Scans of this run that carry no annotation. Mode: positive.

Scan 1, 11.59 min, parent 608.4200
608.4184,100.0 606.4825,9.3 506.4809,10.6 485.3459,8.9 481.2832,11.1 455.5099,9.6
374.0365,10.6 372.9914,12.2 353.3166,9.9 297.9088,9.4 283.2658,10.6 268.9551,9.9
235.0833,8.9 233.0395,9.8 226.9503,9.9 221.1828,9.3 208.8909,12.6 207.0761,12.9
179.1060,11.2 168.0367,8.9 162.9959,10.6 147.0134,12.9

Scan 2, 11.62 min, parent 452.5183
452.5158,100.0 337.0879,11.1 281.1828,11.5 273.0619,12.6 249.1120,9.0 242.0034,10.0
227.9507,11.1 226.9404,11.1 223.9555,13.9 217.0218,11.1 214.1322,10.0 195.9721,9.6
191.0278,9.4 184.8958,9.0 181.9691,12.2 164.0252,9.0 162.9957,10.5 158.9652,9.6
135.1107,11.1 90.9747,12.4 80.9487,9.6 60.9488,13.7

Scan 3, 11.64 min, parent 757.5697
757.5729,100.0 712.3899,15.5 646.4515,10.3 645.4602,14.7 544.3517,13.9 487.7078,9.6
429.1033,14.6 385.8672,9.6 380.7725,11.2 374.8220,9.5 355.0604,10.1 337.8961,11.1
299.0640,23.9 297.0865,11.4 284.9028,13.5 274.1776,9.3 270.9776,11.9 256.9581,13.3
226.9467,16.2 223.0661,11.2 204.1178,9.9 178.0703,9.6

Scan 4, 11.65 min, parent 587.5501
587.5497,100.0 585.4509,17.7 557.4864,11.3 531.3828,21.8 480.8569,11.3 474.3749,10.4
474.3135,30.0 459.3332,11.7 419.2607,11.3 402.0001,11.0 372.8540,10.8 314.8748,10.8
256.9294,11.5 246.7433,12.4 218.9097,11.2 208.8914,11.7 196.8643,12.1 160.0001,9.5
158.9598,9.3 135.0003,13.5 134.0158,11.3 90.9769,12.2

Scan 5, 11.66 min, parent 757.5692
757.5685,100.0 712.3698,12.5 645.4411,16.9 530.0352,9.8 439.3174,10.7 436.8958,10.9
435.8202,10.0 375.9767,10.1 372.1780,9.5 371.0955,14.1 307.0709,8.9 299.0586,10.1
235.0620,9.4 233.0304,9.4 226.9527,9.5 184.0763,20.7 176.0595,11.1 150.9288,10.0
148.9400,10.6 146.9766,10.0 133.0828,9.4 117.0961,12.0

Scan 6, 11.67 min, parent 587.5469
587.5473,100.0 529.4592,13.6 459.3288,14.0 383.1844,14.7 346.7817,14.7 323.8729,18.2
265.0345,17.5 255.9452,15.9 229.1502,16.1 226.9501,15.6 219.1770,12.9 216.9168,18.2
198.8689,13.6 192.1480,16.6 185.0042,13.8 184.8922,23.0 176.0655,26.2 147.0127,14.5
109.0746,12.9 107.9646,14.3 96.9223,15.2 80.9470,13.1

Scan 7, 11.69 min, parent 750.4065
747.4929,10.2 711.3848,45.2 710.3845,39.3 709.3776,100.0 610.5131,10.0 566.0413,10.2
501.8206,10.4 449.8547,10.7 449.3868,11.1 447.3116,10.6 412.8609,13.3 406.9445,10.4
387.3123,13.7 339.0399,10.9 281.8367,10.0 269.7217,14.0 259.0009,10.4 233.1668,10.0
216.9181,20.1 209.0833,11.4 184.0794,13.8 125.1282,10.6

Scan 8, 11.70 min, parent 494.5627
494.5641,100.0 422.3833,13.4 382.0371,16.3 379.4149,14.1 337.1137,12.9 328.9981,13.6
287.0266,13.1 268.8344,15.4 246.8925,15.2 234.0115,15.0 230.9863,15.2 212.1559,14.3
204.0179,17.2 192.9478,17.0 184.8865,13.1 184.1371,13.8 176.0683,14.1 173.0234,13.4
152.0003,16.1 147.0178,14.5 117.9903,12.9 107.0483,13.6

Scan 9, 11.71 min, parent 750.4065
713.3720,12.4 712.3785,37.4 711.3762,70.3 710.3847,79.2 709.3808,100.0 554.4392,13.6
502.6681,11.8 431.1562,13.0 387.2922,19.9 321.0212,14.2 303.9510,12.0 302.0202,11.4
294.9453,12.2 293.1998,12.2 274.8988,12.4 264.8504,13.0 240.1274,13.0 216.9209,21.5
206.1021,14.8 158.9631,12.2 147.1166,16.1 125.0907,12.0

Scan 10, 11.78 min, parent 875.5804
875.5882,100.0 873.6198,34.9 872.6179,59.5 871.6688,15.9 871.6285,14.9 870.8510,14.7
815.5422,14.2 511.3172,16.6 420.1823,14.7 389.8500,15.4 379.1743,15.7 352.9039,14.7
345.2195,24.3 325.1104,16.1 324.1131,41.2 323.1076,54.0 305.0946,21.9 250.0564,15.7
216.9269,22.9 206.8978,14.5 176.0692,14.9 90.9763,16.6

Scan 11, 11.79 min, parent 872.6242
872.6243,100.0 870.6151,25.7 815.5400,33.6 681.4660,16.9 607.3806,16.7 509.3114,27.8
460.9845,17.7 402.1925,18.5 398.1879,16.7 397.1924,32.3 380.1690,30.7 379.1734,51.9
367.9771,19.3 362.1600,22.5 344.1492,16.7 338.8592,16.9 323.1090,74.3 305.0985,22.5
291.1931,16.9 231.1002,16.9 216.9199,18.5 137.0977,19.6

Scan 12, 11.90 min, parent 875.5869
875.5892,100.0 873.6276,39.1 873.5148,6.6 872.6320,31.0 816.5356,6.7 815.5606,7.2
760.4932,7.2 636.7841,6.6 587.2890,7.2 485.7375,7.3 420.9059,7.3 420.8733,6.7
418.8813,8.2 397.1895,7.5 365.1239,6.9 324.1153,15.9 323.1152,22.7 306.1085,7.2
277.1409,8.3 249.1091,6.6 217.0806,7.5 215.1168,8.8

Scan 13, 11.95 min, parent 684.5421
608.3988,12.1 549.9124,13.5 360.0410,14.7 313.1297,27.1 295.1141,17.1 269.2522,13.2
257.0660,21.7 252.9678,12.6 249.0058,12.2 240.0607,22.8 239.0542,100.0 230.1023,12.2
221.0465,23.2 206.0991,12.4 206.0592,11.7 195.0611,18.0 193.9961,12.8 177.0612,23.2
176.1161,15.2 165.0532,12.2 158.9666,12.1 147.0418,12.6

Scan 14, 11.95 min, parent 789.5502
789.5530,100.0 787.6061,13.9 786.5782,18.6 678.4911,15.8 667.4858,13.5 566.4111,15.0
467.2958,12.0 435.7708,11.1 420.8863,20.3 396.9060,11.8 362.9235,11.1 353.1749,11.1
305.0401,14.3 279.0829,11.5 254.8251,23.7 216.9257,19.4 200.9462,11.3 191.0283,11.7
184.0645,11.8 158.9931,12.8 134.0158,13.2 126.1110,12.8

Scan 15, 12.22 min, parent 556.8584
554.8308,32.7 509.5451,35.8 508.5372,77.6 370.7980,35.8 347.3960,32.7 317.9786,40.0
301.0459,34.5 282.9823,41.8 271.2908,32.1 255.2234,32.1 254.2430,50.3 233.0331,33.3
226.9487,61.8 217.0276,34.5 216.9236,100.0 191.9714,41.2 182.9895,41.2 176.0613,35.8
171.9945,46.7 159.0028,39.4 158.9614,30.9 90.9814,45.5

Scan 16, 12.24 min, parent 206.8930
205.1266,20.6 192.0926,13.8 189.0601,12.9 177.0789,11.5 166.1018,22.7 165.1116,16.4
164.1015,11.5 164.0812,11.7 162.0959,11.0 161.0901,11.9 150.1017,12.9 150.0636,100.0
148.0846,11.0 147.0559,9.4 141.0507,13.6 138.9057,9.8 135.0875,15.9 124.0874,21.1
123.0774,13.6 117.0721,14.5 108.0594,11.7 107.0657,13.1

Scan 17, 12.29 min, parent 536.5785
536.5812,85.7 534.5927,11.8 489.2408,11.5 401.0039,11.8 353.8965,11.8 300.3021,11.5
299.3031,25.0 283.2841,34.0 282.2800,100.0 281.2950,23.9 280.9369,13.0 271.2621,11.1
257.9691,15.1 254.2891,18.7 226.0165,12.2 216.9232,13.2 210.9015,12.0 202.2249,13.0
196.0923,13.5 149.9171,12.0 135.0058,15.8 90.9758,12.8

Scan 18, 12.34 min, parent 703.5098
703.5073,100.0 674.5441,13.0 591.4529,20.0 546.4341,13.0 539.3611,14.7 473.1269,14.5
434.0201,14.7 298.9661,14.0 228.7587,15.1 226.9534,21.5 216.9222,17.7 211.0856,14.7
206.8940,13.0 186.0734,14.3 185.0763,13.0 184.0964,13.0 184.0729,37.5 182.0629,13.0
181.0424,14.5 176.0645,16.2 158.9634,16.2 133.0871,13.2

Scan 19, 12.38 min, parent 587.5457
587.5441,100.0 471.9849,9.6 459.3175,15.7 368.9619,9.1 342.0543,11.2 325.9176,10.7
324.8956,9.4 323.1029,10.6 315.9639,10.2 307.1393,9.7 288.9384,11.4 274.0179,8.9
230.0288,9.7 227.9591,9.4 226.9515,13.7 218.9260,10.1 216.9220,13.5 198.8708,8.9
138.0538,11.2 111.1183,11.6 104.0123,8.9 90.9726,15.8

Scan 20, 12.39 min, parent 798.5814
798.5831,100.0 739.5322,11.5 622.9963,11.5 574.3560,12.1 473.8828,10.8 427.0441,14.4
420.8185,11.0 381.1930,11.4 348.1430,15.7 344.8727,13.2 336.9300,13.9 315.9694,11.0
306.1665,12.8 298.9638,17.8 258.8113,11.2 232.9141,12.2 226.9556,24.0 223.9579,12.1
218.9260,12.4 216.9205,19.3 200.9593,12.6 176.0678,16.8

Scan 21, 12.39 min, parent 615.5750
615.5833,100.0 355.0728,32.1 321.0265,16.5 299.0616,20.8 287.0056,20.3 286.0027,16.5
241.0895,17.9 240.0912,21.8 239.0944,25.6 228.9597,19.6 227.2063,16.3 218.9161,36.1
216.9199,18.9 207.1010,16.3 189.9380,15.6 176.0641,28.0 162.9993,29.7 158.9642,20.3
149.0424,16.0 125.0344,16.0 116.0738,17.5 51.9896,18.9

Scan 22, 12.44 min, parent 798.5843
798.5841,100.0 689.6478,12.5 533.9184,11.1 478.7523,14.6 476.9880,11.3 460.8798,12.0
436.8331,12.5 430.9283,11.4 422.9719,11.1 368.2075,11.3 334.8326,12.4 302.1370,12.2
250.1077,11.4 226.9482,22.5 198.8659,16.8 190.0182,11.8 181.0474,14.9 176.0659,11.1
155.0991,12.2 145.0308,11.6 116.0720,12.4 89.0585,11.1

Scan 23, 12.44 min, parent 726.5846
524.8393,12.5 384.7813,13.3 383.2075,18.4 352.9017,24.0 327.1408,37.9 317.9221,13.1
298.9801,15.2 290.9331,12.5 259.0105,13.9 256.9542,12.7 253.0704,100.0 239.0591,12.9
236.0638,14.8 235.0578,24.6 226.9512,22.1 216.9228,20.1 199.2081,14.3 191.0802,13.7
181.0498,29.9 135.0807,11.9 116.0742,13.9 108.1112,11.9

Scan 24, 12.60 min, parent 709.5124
705.5133,6.3 665.4487,8.2 664.4639,25.9 663.4515,78.8 609.3973,24.4 608.3885,54.6
607.3923,100.0 553.3300,11.3 552.3295,33.9 551.3248,80.0 514.2766,6.0 496.2680,28.4
495.2639,37.3 483.3345,6.8 439.2024,8.5 355.9441,5.6 327.0741,6.2 267.8474,5.6
216.9209,8.8 208.8935,8.4 151.0776,6.3 135.0021,9.0

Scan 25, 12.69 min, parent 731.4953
688.4442,18.8 687.4421,74.6 686.5824,13.5 686.4460,100.0 680.8489,12.7 470.8045,12.5
436.9126,19.8 390.1702,12.3 376.8293,11.7 314.8815,12.3 294.8596,11.9 288.9431,14.4
267.1782,12.9 226.9467,20.0 224.8642,11.2 208.0414,11.5 198.8690,12.5 180.7915,12.7
159.1335,14.6 136.0948,13.5 134.0179,11.5 117.0543,14.8

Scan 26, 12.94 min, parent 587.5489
587.5450,100.0 584.5073,14.2 371.1620,15.6 317.9646,18.2 315.1210,14.2 315.0186,18.0
283.2869,14.9 256.8172,20.1 233.0247,14.4 227.0004,14.4 226.9518,52.2 216.9232,35.2
200.9487,23.2 195.9639,16.1 190.0186,14.4 162.9962,14.9 148.9337,17.0 138.9058,16.1
128.1437,15.8 104.0127,16.1 90.9781,24.1 82.9426,14.4

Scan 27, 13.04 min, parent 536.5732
536.5758,100.0 533.4484,14.4 301.0176,15.1 300.2972,14.1 299.3028,20.7 284.2996,24.4
283.2732,15.3 282.2752,54.7 281.2971,50.1 264.2768,12.5 244.8501,12.5 226.9484,13.9
218.9143,14.6 213.9746,12.5 184.8980,12.1 176.0615,12.5 162.9922,15.8 162.0439,12.1
148.0094,12.3 134.0311,13.7 96.0822,23.7 90.9745,14.4

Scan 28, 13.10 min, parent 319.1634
319.1646,100.0 304.1303,10.7 303.1361,20.9 302.1401,9.5 287.0061,10.5 279.1728,12.9
277.1603,10.1 271.2776,13.3 262.1389,12.9 262.1164,14.1 261.1119,9.1 237.1080,15.9
217.1330,13.1 213.1102,20.5 212.1185,11.5 202.9033,9.1 198.1263,9.7 188.1155,15.1
171.0597,10.9 158.0991,10.7 132.9862,9.3 67.0069,11.3

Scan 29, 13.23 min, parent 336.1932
334.1646,23.5 319.1679,24.2 305.1401,14.8 297.1469,26.3 296.1516,100.0 278.1426,35.4
264.1449,15.6 259.0871,15.8 254.1338,36.2 231.1644,15.1 213.1119,31.9 200.8612,19.1
198.0900,15.6 189.1079,17.1 186.0979,15.1 185.0577,14.3 173.0785,24.5 150.0677,16.1
147.0888,17.9 131.0539,14.3 125.0891,15.1 107.0589,86.2

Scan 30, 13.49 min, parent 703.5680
673.7284,9.1 634.0217,10.4 630.6624,8.7 629.5296,12.2 617.8578,8.9 586.6232,10.6
585.6173,8.5 568.7680,9.1 568.6922,11.8 567.6829,10.8 563.1874,11.0 543.7791,9.3
541.7043,8.7 537.8293,10.1 532.7791,8.7 516.7633,11.2 341.2907,12.0 332.9433,10.1
184.0721,100.0 136.0736,15.3 124.9991,10.1 86.0936,13.5

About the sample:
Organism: Homo sapiens
Acquired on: maXis
Preparation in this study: Sputum thawed, extracted with ethyl acetate/methanol or ethanol, diluted in methanol with ampicillin standard; UPLC Kinetex C18 column, 0.1% formic acid water/acetonitrile gradient, Bruker maXis impact qTOF.
Method: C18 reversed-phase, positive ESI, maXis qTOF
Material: sputum
Project: Cross Sectional CF Sputum Samples
Keywords: cystic fibrosis, sputum
